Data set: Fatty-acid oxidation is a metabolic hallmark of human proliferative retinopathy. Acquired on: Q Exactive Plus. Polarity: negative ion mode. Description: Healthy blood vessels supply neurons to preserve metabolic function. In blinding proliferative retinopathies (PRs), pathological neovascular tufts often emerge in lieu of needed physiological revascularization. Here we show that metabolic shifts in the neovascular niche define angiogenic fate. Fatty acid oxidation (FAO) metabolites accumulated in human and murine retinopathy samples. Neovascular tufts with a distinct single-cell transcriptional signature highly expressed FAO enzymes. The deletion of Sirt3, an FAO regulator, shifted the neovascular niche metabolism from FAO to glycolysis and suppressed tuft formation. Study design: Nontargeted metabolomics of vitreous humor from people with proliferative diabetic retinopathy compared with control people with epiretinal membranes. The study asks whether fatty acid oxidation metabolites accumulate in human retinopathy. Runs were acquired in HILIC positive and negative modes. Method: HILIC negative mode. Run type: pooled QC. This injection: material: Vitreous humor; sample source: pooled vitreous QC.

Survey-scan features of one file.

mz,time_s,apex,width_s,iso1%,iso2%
318.069,229,1.7e5,4,-,-
236.066,229,1.2e6,5,12,-
358.995,229,2.9e5,3,-,-
129.006,229,2.2e5,4,-,-
194.989,229,2.0e5,3,-,-
391.239,229,2.0e5,1,-,-
399.024,229,1.6e5,4,-,-
155.002,230,8.8e5,46,-,-
506.302,230,2.0e5,2,-,-
433.297,230,1.8e6,22,-,-
208.073,230,1.4e6,104,-,-
425.292,230,6.4e5,20,-,-
257.070,230,5.0e5,13,-,-
635.360,230,4.6e5,6,-,-
155.066,230,4.1e5,6,-,-
121.030,230,3.8e5,12,-,-
406.250,230,3.1e5,4,-,-
136.991,230,2.3e5,2,-,-
439.308,230,2.3e5,6,-,-
469.289,230,2.2e5,2,-,-
220.065,230,2.1e5,9,-,-
123.012,230,2.0e5,4,-,-
195.058,230,1.7e5,6,-,-
499.329,230,4.5e5,19,41,-
235.112,230,3.6e5,11,-,-
416.270,230,3.3e5,5,-,-
141.030,230,3.1e5,2,-,-
73.029,230,1.8e5,1,-,-
267.046,230,4.7e5,10,-,-
172.023,230,4.4e5,4,-,-
414.255,230,2.8e5,2,-,-
450.295,230,1.9e5,3,-,-
222.050,230,1.7e5,5,-,-
100.934,231,4.7e5,12,-,-
554.372,231,4.3e5,4,-,-
435.276,231,3.8e5,7,-,-
141.070,231,3.4e5,10,-,-
175.051,231,2.3e5,4,-,-
535.328,231,2.1e5,1,-,-
476.339,231,2.1e5,4,-,-
166.994,231,1.8e5,3,-,-
225.063,231,1.6e5,2,-,-
141.028,231,4.0e5,4,-,-
117.001,231,1.9e5,1,-,-
290.024,231,1.8e5,3,-,-
514.051,231,1.8e5,3,-,-
513.329,231,1.7e5,2,-,-
347.213,231,1.6e5,2,-,-
268.042,231,5.1e5,5,-,-
350.045,231,4.4e5,5,-,-
551.359,231,3.1e5,10,-,-
139.038,231,2.9e5,6,-,-
248.997,231,2.5e5,3,-,-
509.313,231,2.5e5,1,-,-
527.323,231,2.4e5,5,-,-
569.372,231,1.9e5,10,-,-
130.944,231,1.7e5,2,-,-
468.287,231,8.1e5,20,-,-
390.255,231,5.0e5,16,-,-
212.086,231,3.8e5,4,-,-
450.324,231,1.9e5,1,-,-
194.057,232,6.8e5,103,-,-
329.128,232,3.5e5,5,-,-
230.065,232,3.5e5,3,-,-
510.025,232,1.8e5,2,-,-
382.250,232,1.7e5,3,-,-
137.036,232,1.7e5,5,-,-
289.028,232,1.7e5,2,-,-
212.065,232,3.6e5,7,-,-
432.048,232,3.5e5,4,-,-
101.024,232,7.1e5,13,-,-
176.984,232,5.9e5,21,-,-
263.104,232,4.5e5,4,-,-
74.025,232,4.5e5,4,-,-
349.050,232,3.7e5,7,-,-
543.354,232,2.0e5,2,-,-
254.961,232,2.5e5,4,-,-
449.292,233,7.4e5,18,-,-
229.069,233,4.3e5,6,-,-
88.040,233,3.8e5,3,-,-
177.023,233,2.6e5,4,-,-
451.307,233,2.2e5,1,-,-
216.049,233,9.2e5,4,-,-
130.051,233,7.6e5,8,-,-
140.965,233,3.2e5,10,-,-
431.053,233,2.5e5,3,-,-
480.287,233,2.4e5,1,-,-
105.044,233,1.7e5,3,-,-
619.348,233,1.7e5,3,-,-
104.043,233,1.1e6,9,-,-
168.078,233,4.9e5,5,-,-
160.912,233,2.3e5,1,-,-
261.128,233,1.9e5,2,-,-
212.055,233,1.9e5,8,-,-
250.081,234,1.8e5,2,-,-
246.981,234,2.9e5,4,-,-
539.324,234,2.2e5,1,-,-
210.089,235,1.8e5,5,-,-
160.922,235,1.7e5,4,-,-
472.282,235,3.1e5,3,-,-
530.341,235,2.4e5,3,-,-
297.057,235,1.6e5,3,-,-
499.040,235,7.4e5,6,12,-
553.338,235,2.5e5,6,-,-
100.497,235,1.8e5,2,-,-
582.372,235,1.7e5,4,-,-
141.012,236,1.5e6,5,-,-
321.018,236,4.2e5,5,-,-
403.022,236,4.0e5,5,-,-
439.019,236,3.4e5,3,-,-
158.912,236,3.0e5,9,-,-
485.025,236,1.9e5,3,-,-
164.464,236,1.6e5,2,-,-
417.037,236,1.8e6,6,12,-
173.032,236,4.7e5,6,-,-
581.044,236,3.9e5,3,-,-
239.015,236,3.7e5,5,-,-
254.034,236,2.6e5,7,-,-
486.297,236,2.1e5,5,-,-
536.312,236,1.9e5,4,-,-
242.065,236,1.9e5,1,-,-
529.050,236,1.8e5,3,-,-
141.012,236,1.9e6,5,-,-
118.970,236,1.1e6,1,-,-
256.539,236,1.9e5,3,-,-
152.033,236,1.8e5,2,-,-
192.931,236,6.5e5,4,-,-
256.532,236,4.7e5,3,-,-
201.027,236,3.5e5,3,-,-
395.055,236,3.3e5,3,-,-
293.023,236,3.0e5,4,-,-
604.897,236,2.9e5,3,-,-
143.033,237,1.5e6,5,-,-
529.339,237,1.1e6,6,-,-
283.041,237,1.1e6,6,-,-
275.013,237,8.7e5,5,-,-
190.933,237,7.2e5,4,-,-
365.045,237,6.9e5,5,-,-
357.016,237,6.8e5,5,-,-
556.359,237,6.3e5,4,-,-
447.048,237,5.4e5,4,-,-
211.020,237,5.1e5,4,-,-
598.397,237,3.9e5,2,-,-
522.297,237,3.1e5,3,-,-
108.991,237,2.3e5,3,-,-
572.354,237,1.7e5,3,-,-
193.010,237,5.1e5,5,-,-
554.324,237,1.9e5,3,43,-
565.341,237,1.7e5,3,-,-
558.338,237,1.7e5,4,-,-
76.842,237,2.0e5,2,-,-
420.728,237,1.9e5,2,-,-
137.025,237,1.2e6,7,-,-
129.017,237,8.1e5,5,-,-
584.382,237,5.0e5,5,-,-
169.990,237,4.9e5,4,-,-
283.086,237,3.4e5,3,-,-
158.015,237,2.7e5,4,-,-
320.972,237,2.5e5,1,-,-
610.401,237,2.3e5,2,-,-
249.977,237,2.1e5,2,-,-
558.367,237,2.0e5,4,-,-
111.006,237,2.0e5,3,-,-
342.999,237,1.9e5,2,-,-
412.213,237,1.8e5,2,-,-
515.323,238,1.9e6,6,27,-
362.982,238,7.6e5,3,-,-
198.976,238,7.4e5,4,-,-
557.335,238,6.2e5,2,-,-
512.313,238,4.8e5,2,-,-
581.371,238,4.3e5,8,-,-
538.327,238,3.9e5,5,-,-
583.351,238,3.8e5,2,-,-
364.979,238,3.6e5,2,-,-
444.985,238,3.6e5,2,-,-
283.265,238,3.1e5,1,-,-
569.335,238,3.0e5,2,-,-
117.372,238,2.6e5,2,-,-
489.282,238,2.6e5,2,-,-
474.996,238,2.5e5,3,-,-
540.307,238,2.5e5,2,-,-
503.279,238,2.2e5,1,-,-
332.971,238,1.7e5,3,-,-
498.297,238,1.0e6,4,28,-
280.979,238,1.0e6,4,-,-
425.066,238,5.5e5,2,-,-
392.993,238,4.9e5,3,-,-
571.351,238,4.9e5,4,-,-
473.266,238,4.0e5,1,-,-
241.031,238,2.9e5,2,-,-
689.417,238,2.1e5,2,-,-
524.312,238,1.2e6,3,31,-
567.356,238,1.0e6,3,28,-
160.999,238,4.6e5,3,-,-
277.006,238,4.1e5,1,-,-
585.366,238,2.0e5,2,-,-
104.954,238,2.0e5,6,-,-
499.281,238,2.0e5,2,-,-
231.049,238,1.9e5,3,-,-
174.002,239,1.1e6,6,-,-
310.989,239,6.6e5,3,-,-
341.001,239,4.1e5,2,-,-
393.090,239,3.9e5,1,-,-
171.020,239,3.2e5,6,-,-
162.996,239,2.5e5,2,-,-
340.935,239,2.2e5,1,-,-
526.291,239,2.0e5,3,-,-
228.986,239,4.6e5,4,-,-
174.931,239,2.1e5,3,-,-
394.990,239,1.9e5,2,-,-
167.002,239,4.4e5,1,-,-
368.949,239,3.8e5,2,-,-
165.042,239,3.5e5,2,-,-
212.065,239,3.3e5,3,-,-
130.051,239,3.1e5,2,-,-
338.938,239,3.0e5,3,-,-
250.968,239,2.6e5,3,-,-
376.912,239,2.6e5,2,-,-
344.904,239,2.0e5,3,-,-
232.925,239,1.5e6,1,-,-
133.051,239,8.7e5,3,-,-
144.067,239,5.0e5,2,-,-
154.948,239,4.6e5,1,-,-
286.945,239,3.8e5,3,-,-
282.976,239,3.6e5,2,-,-
163.061,239,3.2e5,2,-,-
256.934,239,3.2e5,2,-,-
346.901,239,2.4e5,2,-,-
260.994,239,2.1e5,3,-,-
288.986,240,3.6e5,2,-,-
96.970,240,3.4e5,1,-,-
318.953,240,2.8e5,2,-,-
324.853,240,2.4e5,1,-,-
288.942,240,2.3e5,1,-,-
228.921,240,2.2e5,2,-,-
258.931,240,2.0e5,3,-,-
380.815,240,1.9e5,3,-,-
262.900,240,4.4e5,2,-,-
316.956,240,3.7e5,3,-,-
88.040,240,3.5e5,2,-,-
177.023,240,3.3e5,2,-,-
374.915,240,2.2e5,2,-,-
562.590,240,1.8e5,4,-,-
195.811,240,1.8e6,4,-,-
254.080,240,1.2e6,2,-,-
204.942,240,7.3e5,3,-,-
258.997,240,6.3e5,3,-,-
322.857,240,5.3e5,2,-,-
135.895,240,4.7e5,2,-,-
469.331,240,4.7e5,2,-,-
292.989,240,4.6e5,2,-,-
264.897,240,4.5e5,2,-,-
209.057,240,3.7e5,2,-,-
173.057,240,3.4e5,2,-,-
320.859,240,3.3e5,2,-,-
201.802,240,2.5e5,2,-,-
161.046,240,2.5e5,2,-,-
153.003,240,2.4e5,1,-,-
170.833,240,2.1e5,1,-,-
132.900,240,2.1e5,2,-,-
382.722,240,2.0e5,4,-,-
87.009,240,2.0e6,6,-,-
136.892,240,1.4e6,2,-,-
199.805,240,1.1e6,3,-,-
195.034,240,7.2e5,5,-,-
132.997,240,3.8e5,2,-,-
290.991,240,3.6e5,2,-,-
210.089,240,3.5e5,2,-,-
163.025,240,3.1e5,2,-,-
202.072,240,2.9e5,2,-,-
174.017,240,2.8e5,3,-,-
132.868,240,2.6e5,1,-,-
158.847,240,2.6e5,1,-,-
560.593,240,2.5e5,3,-,-
341.032,240,2.4e5,2,-,-
204.088,240,2.4e5,1,-,-
142.051,240,2.2e5,2,-,-
558.596,240,2.2e5,2,-,-
277.052,240,2.0e5,1,-,-
504.630,240,2.0e5,3,-,-
242.177,240,1.9e5,3,-,-
154.062,241,7.5e5,5,-,-
328.757,241,5.9e5,5,-,-
444.674,241,5.4e5,2,-,-
384.719,241,3.3e5,3,-,-
502.633,241,2.8e5,3,-,-
259.816,241,2.5e5,2,-,-
150.023,241,2.4e5,2,-,-
224.989,241,2.2e5,2,-,-
501.300,241,2.2e5,2,-,-
317.095,241,2.2e5,1,-,-
129.019,241,1.2e6,5,-,-
468.327,241,1.2e6,3,-,-
116.035,241,1.0e6,5,-,-
272.795,241,8.7e5,5,-,-
326.760,241,8.5e5,4,-,-
206.939,241,5.4e5,3,-,-
274.052,241,5.0e5,2,-,-
386.716,241,4.9e5,2,-,-
190.072,241,4.4e5,4,-,-
442.678,241,3.8e5,2,-,-
345.090,241,3.5e5,2,-,-
309.082,241,2.9e5,1,-,-
125.001,241,2.9e5,1,-,-
330.754,241,2.9e5,2,-,-
471.261,241,2.7e5,2,-,-
500.636,241,2.7e5,2,-,-
146.046,241,1.6e6,3,-,-
71.014,241,7.5e5,4,-,-
250.037,241,2.8e5,2,-,-
446.672,241,2.7e5,2,-,-
128.999,241,2.5e5,2,-,-
75.009,241,2.2e5,2,-,-
212.840,241,1.2e6,14,-,-
324.763,241,4.7e5,2,-,-
224.948,241,2.9e5,2,-,-
214.837,241,2.8e5,1,-,-
208.846,242,1.6e6,7,-,-
138.875,242,4.0e5,3,-,-
314.006,242,3.1e5,3,-,-
85.362,242,2.3e5,1,-,-
83.657,242,1.9e5,3,-,-
154.881,242,1.8e6,14,-,-
666.981,242,3.2e5,1,-,-
143.035,242,3.1e5,3,-,-
156.878,242,2.7e5,1,-,-
235.028,243,1.6e6,2,-,-
82.030,243,1.6e6,4,-,-
262.945,243,4.8e5,3,-,-
415.074,243,4.7e5,2,-,-
136.878,243,3.2e5,3,-,-
337.096,243,2.1e5,2,-,-
214.079,243,1.9e5,2,-,-
187.073,243,8.7e5,5,-,-
240.984,243,6.6e5,4,-,-
322.957,243,3.0e5,3,-,-
212.024,243,2.1e5,3,-,-
244.979,243,2.0e5,3,-,-
100.040,243,2.0e5,3,-,-
286.935,243,1.2e6,3,-,-
376.968,243,1.1e6,4,20,-
140.976,243,7.9e5,1,-,-
227.968,243,6.8e5,4,-,-
228.965,243,5.5e5,3,-,-
270.976,243,5.1e5,4,-,-
311.902,243,3.3e5,4,-,-
429.090,243,2.4e5,2,-,-
342.920,243,2.2e5,1,-,-
83.014,243,2.2e5,3,-,-
251.023,243,2.1e5,3,-,-
75.068,243,2.1e5,1,-,-
315.002,243,1.9e5,2,-,-
107.268,243,1.8e5,1,-,-
418.924,243,1.7e5,2,-,-
306.944,244,5.8e5,3,-,-
149.991,244,3.5e5,2,-,-
421.030,244,3.4e5,3,-,-
206.935,244,2.7e5,2,-,-
340.923,244,2.6e5,3,-,-
236.572,244,2.6e5,2,-,-
244.762,244,1.9e5,1,-,-
216.088,244,1.9e5,4,-,-
203.068,244,1.8e5,6,-,-
403.020,244,1.7e5,3,-,-
305.945,244,1.1e6,3,17,-
280.979,244,7.4e5,3,-,-
378.929,244,3.0e5,3,-,-
147.030,244,2.0e5,4,-,-
318.962,244,9.0e5,4,-,-
212.003,244,4.1e5,4,-,-
169.062,244,2.5e5,2,-,-
294.889,244,2.1e5,2,-,-
361.939,244,2.0e5,5,-,-
287.935,244,1.8e5,2,-,-
324.918,244,1.6e5,3,-,-
119.035,244,1.7e6,2,-,-
154.948,244,1.5e6,2,-,-
310.902,244,1.3e6,4,-,-
292.892,244,1.2e6,4,-,-
341.001,244,1.2e6,3,-,-
366.910,244,4.9e5,3,-,-
99.009,244,3.4e5,7,-,-
145.062,244,2.8e5,12,-,-
325.042,244,1.9e5,4,-,-
163.007,244,1.9e5,2,-,-
370.869,245,3.7e5,4,-,-
300.040,245,3.4e5,6,-,-
87.210,245,2.8e5,3,-,-
99.227,245,2.7e5,2,-,-
90.896,245,2.6e5,3,-,-
207.884,245,2.2e5,8,-,-
99.926,245,2.1e5,7,-,-
140.976,245,1.6e6,2,-,-
365.913,245,6.1e5,4,-,-
245.078,245,2.7e5,3,-,-
311.894,245,1.8e5,2,-,-
142.020,245,9.3e5,3,-,-
133.051,245,5.2e5,7,-,-
293.891,245,2.5e5,4,-,-
258.890,245,2.1e5,7,-,-
